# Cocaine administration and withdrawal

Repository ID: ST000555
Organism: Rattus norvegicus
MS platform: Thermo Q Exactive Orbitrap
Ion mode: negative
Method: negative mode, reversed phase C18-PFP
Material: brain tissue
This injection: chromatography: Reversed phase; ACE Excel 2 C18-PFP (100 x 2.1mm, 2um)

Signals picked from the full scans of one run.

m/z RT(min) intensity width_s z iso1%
379.3 4.83 1.5e4 2 - -
369.3 4.83 6.8e3 2 - -
345.5 4.84 2.8e4 2 1 27
344.4 4.84 2.7e4 2 - -
343.5 4.84 1.6e4 2 - -
342.4 4.84 9.2e3 2 - -
869.2 4.84 6.0e3 2 - -
172.1 4.84 5.8e3 2 - -
366.3 4.84 5.8e3 4 - -
452.4 4.85 8.6e3 3 - -
857.2 4.86 2.5e4 3 1 15
585.4 4.86 6.6e3 5 1 57
156.2 4.87 3.6e4 2 - -
335.2 4.87 3.2e4 2 1 24
213.2 4.87 2.4e4 3 1 19
270.3 4.87 1.8e4 2 1 25
693.6 4.87 1.8e4 2 - -
563.3 4.87 1.6e4 2 1 41
337.3 4.87 1.6e4 2 - -
243.2 4.87 1.3e4 3 1 20
441.3 4.87 7.2e3 4 - -
338.3 4.87 6.5e3 3 - -
239.2 4.87 7.7e3 2 1 20
762.2 4.87 7.4e3 3 - -
392.3 4.87 5.8e3 5 - -
287.2 4.88 3.5e4 2 - -
455.3 4.88 2.3e4 2 1 28
431.3 4.88 1.0e4 2 - -
914.9 4.88 1.0e4 3 - -
383.3 4.88 8.1e3 4 - -
180.2 4.88 7.8e3 3 - -
481.0 4.89 1.3e4 2 - -
416.3 4.89 1.2e4 2 - -
823.5 4.89 1.1e4 3 1 43
348.3 4.89 7.4e3 2 - -
333.3 4.89 1.1e4 7 - -
932.8 4.89 1.0e4 3 1 14
491.3 4.89 9.0e3 2 - -
387.2 4.89 8.2e3 7 - -
378.4 4.89 8.2e3 5 - -
357.3 4.89 7.3e3 5 - -
219.2 4.89 6.9e3 2 - -
381.2 4.90 3.6e4 2 1 30
215.1 4.90 3.0e4 2 - -
944.5 4.90 2.3e4 2 - -
380.3 4.90 2.3e4 2 - -
187.3 4.90 2.0e4 2 - -
355.2 4.90 2.0e4 6 - -
890.4 4.90 1.8e4 2 - -
195.1 4.90 1.7e4 2 - -
819.8 4.90 1.6e4 3 - -
184.1 4.90 1.4e4 110 - -
257.2 4.90 1.4e4 2 - -
223.1 4.90 7.2e3 2 - -
358.2 4.90 7.0e3 2 - -
924.3 4.90 6.8e3 2 - -
303.1 4.90 6.7e3 4 - -
87.0 4.90 6.3e3 2 - -
281.2 4.91 1.9e4 2 - -
335.1 4.91 1.6e4 2 - -
867.5 4.91 6.1e3 4 - -
959.0 4.91 1.3e4 3 - -
483.1 4.91 1.2e4 3 - -
433.3 4.91 1.1e4 2 - -
311.3 4.92 2.6e4 5 1 26
243.2 4.92 1.8e4 2 1 20
183.1 4.92 1.4e4 3 - -
535.5 4.92 9.6e3 3 - -
390.2 4.92 7.1e3 3 - -
810.9 4.92 6.6e3 3 - -
848.2 4.93 8.9e3 2 - -
565.3 4.93 6.5e3 3 - -
250.2 4.94 1.6e4 2 - -
975.5 4.94 1.1e4 2 - -
921.3 4.94 9.3e3 2 - -
342.2 4.94 6.9e3 3 - -
467.3 4.94 5.8e3 4 - -
315.3 4.94 1.1e4 2 - -
253.3 4.95 1.4e4 3 - -
309.2 4.95 1.0e4 4 - -
491.1 4.95 8.6e3 3 - -
371.2 4.95 6.8e3 6 - -
254.3 4.95 6.7e3 2 - -
268.2 4.95 6.5e3 4 - -
421.3 4.95 6.5e3 6 - -
319.3 4.96 2.9e4 2 - -
207.1 4.96 9.4e3 3 - -
487.1 4.96 6.2e3 4 - -
488.4 4.96 6.1e3 5 - -
399.1 4.97 2.0e4 2 - -
327.3 4.97 1.0e4 3 - -
454.4 4.97 9.6e3 3 - -
301.2 4.97 9.6e3 3 - -
457.4 4.97 8.5e3 3 - -
765.6 4.97 7.5e3 2 - -
822.3 4.97 6.2e3 3 1 62
449.2 4.98 3.5e4 2 1 36
400.3 4.98 2.2e4 3 - -
474.5 4.98 9.6e3 2 - -
374.3 4.98 8.5e3 3 - -
389.3 4.98 7.9e3 2 - -
918.3 4.98 7.3e3 2 - -
358.3 4.98 7.0e3 4 - -
344.3 4.98 6.9e3 6 - -
434.3 4.98 6.4e3 2 - -
791.2 4.98 5.9e3 5 - -
497.3 4.98 3.6e4 3 1 40
536.4 4.98 2.9e4 3 - -
475.2 4.98 2.7e4 2 - -
519.2 4.98 1.5e4 2 1 34
350.2 4.98 1.3e4 2 - -
277.2 4.98 1.3e4 2 - -
369.1 4.98 1.3e4 2 1 31
814.4 4.98 7.3e3 2 - -
583.4 4.98 7.1e3 3 - -
625.2 4.98 7.0e3 3 1 45
521.3 4.98 6.8e3 3 - -
251.0 4.98 6.8e3 4 - -
981.6 4.98 6.4e3 7 - -
419.2 4.98 5.9e3 2 - -
195.1 4.99 2.5e4 2 - -
325.3 4.99 2.3e4 3 1 25
329.3 4.99 1.1e4 2 - -
486.3 4.99 9.7e3 2 - -
359.2 4.99 9.1e3 2 - -
550.4 4.99 8.0e3 5 - -
487.5 4.99 7.0e3 2 - -
464.4 5.00 2.9e4 2 1 25
803.3 5.00 2.8e4 2 1 52
248.2 5.00 2.0e4 3 1 22
877.1 5.00 1.4e4 1 1 74
916.5 5.00 9.1e3 5 1 78
931.0 5.00 6.8e3 4 1 67
484.6 5.00 6.5e3 2 - -
594.4 5.00 6.2e3 4 - -
757.9 5.00 3.2e4 3 - -
843.9 5.00 2.1e4 1 - -
343.4 5.00 2.0e4 2 - -
962.2 5.00 1.1e4 3 - -
476.5 5.00 9.6e3 8 - -
825.4 5.00 9.3e3 1 - -
876.4 5.00 8.2e3 2 - -
801.7 5.00 5.7e3 3 - -
257.2 5.01 3.1e4 2 1 19
444.1 5.01 1.9e4 3 - -
831.5 5.01 1.5e4 2 1 60
355.2 5.01 1.5e4 2 - -
833.7 5.01 1.3e4 2 - -
914.3 5.01 1.1e4 4 - -
506.3 5.01 1.1e4 3 - -
453.3 5.01 1.1e4 3 - -
512.9 5.01 1.1e4 4 - -
921.0 5.01 1.0e4 4 - -
465.2 5.01 8.9e3 4 - -
556.3 5.01 8.3e3 7 - -
869.3 5.01 8.2e3 2 - -
236.2 5.01 8.2e3 3 - -
452.4 5.01 5.7e3 4 - -
429.3 5.02 2.7e4 2 - -
239.2 5.02 2.6e4 2 - -
313.3 5.02 2.4e4 5 1 31
816.4 5.02 2.1e4 2 - -
539.1 5.02 1.9e4 2 - -
915.3 5.02 1.6e4 3 - -
217.2 5.02 1.4e4 2 - -
921.3 5.02 1.2e4 2 1 38
513.2 5.02 1.0e4 4 - -
467.2 5.02 9.5e3 2 - -
504.8 5.02 8.5e3 2 - -
902.6 5.02 8.1e3 2 - -
473.3 5.02 8.1e3 4 - -
597.9 5.02 8.1e3 4 - -
980.6 5.02 8.0e3 2 - -
987.1 5.02 6.5e3 5 - -
937.2 5.02 6.2e3 2 - -
959.4 5.02 5.6e3 4 - -
267.2 5.02 3.2e4 4 - -
211.2 5.02 2.1e4 1 - -
490.4 5.02 1.1e4 3 - -
944.5 5.02 1.0e4 2 - -
215.2 5.02 9.2e3 2 - -
859.5 5.02 8.8e3 3 - -
619.1 5.02 8.5e3 3 - -
575.2 5.02 7.8e3 2 - -
629.3 5.02 6.7e3 3 - -
752.5 5.02 6.5e3 3 - -
300.3 5.02 6.3e3 4 - -
553.3 5.02 5.9e3 2 - -
552.4 5.02 5.8e3 4 - -
449.2 5.03 3.2e4 2 - -
235.2 5.03 2.9e4 3 - -
227.2 5.03 2.8e4 2 - -
341.3 5.03 2.6e4 2 - -
311.3 5.03 1.5e4 2 - -
266.5 5.03 9.3e3 4 - -
532.3 5.03 8.9e3 3 - -
250.9 5.03 8.2e3 4 - -
286.2 5.03 8.2e3 3 - -
977.8 5.03 8.1e3 6 - -
151.1 5.03 6.1e3 3 - -
456.4 5.03 6.0e3 5 - -
716.6 5.03 5.8e3 4 - -
194.9 5.04 1.6e4 3 - -
285.2 5.04 1.4e4 3 - -
533.3 5.04 7.7e3 2 - -
891.7 5.04 7.3e3 5 - -
995.3 5.04 7.2e3 3 - -
779.1 5.04 5.9e3 6 1 68
507.5 5.04 5.9e3 3 - -
607.4 5.05 2.7e4 3 1 42
939.4 5.05 2.2e4 3 - -
335.3 5.05 1.5e4 2 1 36
913.9 5.05 1.2e4 3 - -
897.7 5.05 9.1e3 3 - -
954.9 5.05 8.8e3 2 - -
392.9 5.05 7.5e3 6 - -
561.3 5.05 6.3e3 7 - -
377.3 5.05 9.8e3 3 - -
923.9 5.05 8.7e3 3 - -
844.2 5.05 8.2e3 5 1 59
531.3 5.05 7.7e3 3 - -
941.4 5.05 7.0e3 3 - -
537.3 5.05 6.8e3 4 - -
986.6 5.05 6.0e3 5 - -
230.2 5.06 1.4e4 2 - -
505.3 5.06 8.8e3 7 - -
437.2 5.06 8.8e3 4 - -
354.4 5.06 8.0e3 5 - -
386.3 5.06 7.2e3 4 - -
748.9 5.06 6.3e3 4 - -
649.5 5.06 6.2e3 8 - -
194.1 5.07 3.6e4 2 - -
396.2 5.07 1.6e4 2 - -
334.5 5.07 1.3e4 8 - -
560.4 5.07 1.2e4 3 - -
950.9 5.07 9.8e3 5 - -
826.8 5.07 9.6e3 3 - -
954.3 5.07 7.6e3 4 - -
550.0 5.07 7.3e3 10 - -
644.2 5.07 6.8e3 2 - -
348.5 5.07 6.5e3 6 - -
342.3 5.07 6.5e3 10 - -
870.4 5.07 6.2e3 8 - -
670.8 5.07 6.2e3 7 - -
185.1 5.07 2.5e4 3 - -
657.3 5.07 1.9e4 2 1 34
361.0 5.07 1.9e4 2 - -
885.9 5.07 1.8e4 2 - -
829.1 5.07 1.6e4 2 - -
291.2 5.07 1.4e4 8 - -
167.0 5.07 1.3e4 7 - -
413.3 5.07 1.1e4 5 - -
994.0 5.07 9.0e3 3 - -
801.2 5.07 8.8e3 3 - -
938.2 5.07 8.8e3 4 - -
889.3 5.07 8.4e3 2 - -
688.4 5.07 7.9e3 3 - -
909.9 5.07 7.7e3 3 - -
205.1 5.07 7.6e3 3 - -
489.0 5.07 6.8e3 2 - -
524.6 5.07 6.6e3 5 - -
696.6 5.07 6.0e3 2 - -
577.3 5.07 5.9e3 3 1 58
385.4 5.08 1.3e4 3 - -
466.4 5.08 1.2e4 7 - -
643.3 5.08 9.6e3 4 - -
526.4 5.08 7.8e3 4 - -
857.6 5.08 7.4e3 3 - -
885.3 5.08 7.0e3 3 - -
370.4 5.08 6.8e3 3 - -
720.7 5.08 6.4e3 7 - -
961.7 5.08 6.3e3 4 1 93
326.6 5.08 6.0e3 3 - -
671.6 5.08 5.8e3 8 - -
438.4 5.08 5.7e3 5 - -
517.2 5.09 1.7e4 3 - -
817.4 5.09 1.1e4 7 1 78
356.5 5.09 1.1e4 6 - -
487.9 5.09 1.1e4 7 - -
770.5 5.09 8.6e3 6 - -
633.3 5.09 7.2e3 3 - -
650.6 5.09 5.7e3 3 - -
209.2 5.09 1.8e4 3 - -
245.1 5.09 1.7e4 1 - -
412.3 5.09 1.1e4 3 - -
925.4 5.09 1.0e4 6 - -
357.4 5.09 6.9e3 7 - -
480.2 5.09 6.8e3 2 - -
655.4 5.09 6.5e3 4 - -
520.6 5.09 5.7e3 6 - -
985.0 5.10 3.0e4 3 - -
265.3 5.10 1.8e4 2 - -
367.3 5.10 1.3e4 3 - -
487.2 5.10 1.1e4 3 - -
656.4 5.10 8.3e3 4 - -
959.8 5.10 8.2e3 2 - -
189.0 5.10 7.9e3 2 - -
873.3 5.10 7.5e3 5 - -
368.3 5.10 6.2e3 7 - -
766.3 5.10 5.9e3 8 - -
349.3 5.11 8.6e3 2 - -
420.4 5.11 8.4e3 4 - -
462.5 5.11 7.8e3 6 - -
609.4 5.11 7.5e3 4 1 60
426.1 5.11 6.8e3 4 - -
301.1 5.12 2.4e4 2 1 27
463.3 5.12 2.3e4 2 1 24
294.4 5.12 1.6e4 2 - -
904.9 5.12 1.3e4 4 - -
972.7 5.12 1.1e4 7 - -
432.3 5.12 1.0e4 3 - -
611.4 5.12 8.7e3 3 - -
816.2 5.12 8.3e3 2 - -
373.3 5.12 7.3e3 6 - -
725.1 5.12 6.0e3 3 1 65
976.1 5.12 5.8e3 8 - -
329.3 5.12 2.6e4 2 - -
233.2 5.12 2.0e4 2 - -
288.1 5.12 1.3e4 2 - -
703.1 5.12 1.2e4 2 1 48
920.2 5.12 1.1e4 3 - -
967.3 5.12 9.7e3 3 - -
831.1 5.12 8.8e3 2 - -
113.0 5.12 8.8e3 34 - -
473.5 5.12 7.2e3 2 - -
702.1 5.12 7.2e3 2 - -
785.6 5.12 6.9e3 2 - -
739.4 5.12 6.0e3 3 - -
498.4 5.13 2.2e4 2 - -
337.2 5.13 1.6e4 3 1 37
806.3 5.13 9.1e3 3 - -
890.2 5.13 8.3e3 4 - -
87.0 5.13 6.5e3 5 - -
362.3 5.13 6.3e3 6 - -
796.6 5.13 5.8e3 3 - -
679.2 5.14 3.5e4 2 1 35
290.2 5.14 3.0e4 2 - -
740.7 5.14 2.2e4 2 1 39
612.2 5.14 1.8e4 6 1 30
479.3 5.14 1.5e4 2 - -
539.6 5.14 9.6e3 3 - -
421.6 5.14 8.5e3 4 - -
953.4 5.14 8.3e3 2 - -
975.3 5.14 7.7e3 3 - -
715.1 5.14 7.6e3 2 - -
744.6 5.14 7.4e3 2 - -
792.3 5.14 6.9e3 5 - -
989.3 5.14 6.8e3 5 - -
754.3 5.14 6.6e3 3 - -
973.3 5.14 6.5e3 6 - -
235.2 5.14 1.8e4 2 - -
701.1 5.14 1.8e4 2 - -
430.1 5.14 1.3e4 4 - -
305.3 5.14 1.3e4 2 - -
408.4 5.14 1.2e4 2 - -
416.2 5.14 1.2e4 2 - -
674.3 5.14 1.1e4 3 - -
563.2 5.14 8.5e3 5 - -
514.3 5.14 7.8e3 3 - -
948.0 5.14 6.0e3 3 - -
998.3 5.14 5.7e3 4 - -
457.3 5.15 3.2e4 2 1 48
402.2 5.15 2.4e4 2 - -
798.2 5.15 8.6e3 2 - -
564.4 5.15 7.8e3 4 - -
489.3 5.15 7.7e3 4 - -
807.3 5.15 7.5e3 3 - -
782.9 5.15 6.8e3 3 - -
858.4 5.15 6.7e3 7 - -
236.3 5.15 6.5e3 3 - -
440.4 5.15 6.0e3 4 - -
470.7 5.16 3.5e4 2 - -
475.1 5.16 2.9e4 2 - -
776.5 5.16 1.2e4 3 - -
927.1 5.16 1.1e4 2 1 38
910.5 5.16 1.1e4 3 - -
496.3 5.16 9.9e3 4 - -
497.2 5.16 9.3e3 2 - -
698.6 5.16 9.1e3 3 - -
515.2 5.16 8.0e3 5 - -
738.5 5.16 7.7e3 4 - -
287.3 5.16 6.5e3 3 - -
540.5 5.16 6.3e3 2 - -
319.3 5.16 3.5e4 5 1 28
203.2 5.16 3.0e4 2 - -
602.8 5.16 2.3e4 3 - -
369.4 5.16 2.2e4 1 - -
482.4 5.16 2.1e4 4 - -
513.3 5.16 2.0e4 3 - -
472.0 5.16 1.6e4 2 - -
985.2 5.16 1.6e4 2 - -
817.1 5.16 1.5e4 5 - -
229.1 5.16 1.4e4 1 - -
671.3 5.16 1.4e4 4 - -
886.4 5.16 1.3e4 3 - -
828.7 5.16 1.3e4 5 - -
842.0 5.16 1.2e4 4 - -
469.5 5.16 1.2e4 3 - -
507.2 5.16 1.2e4 3 - -
481.4 5.16 1.1e4 2 - -
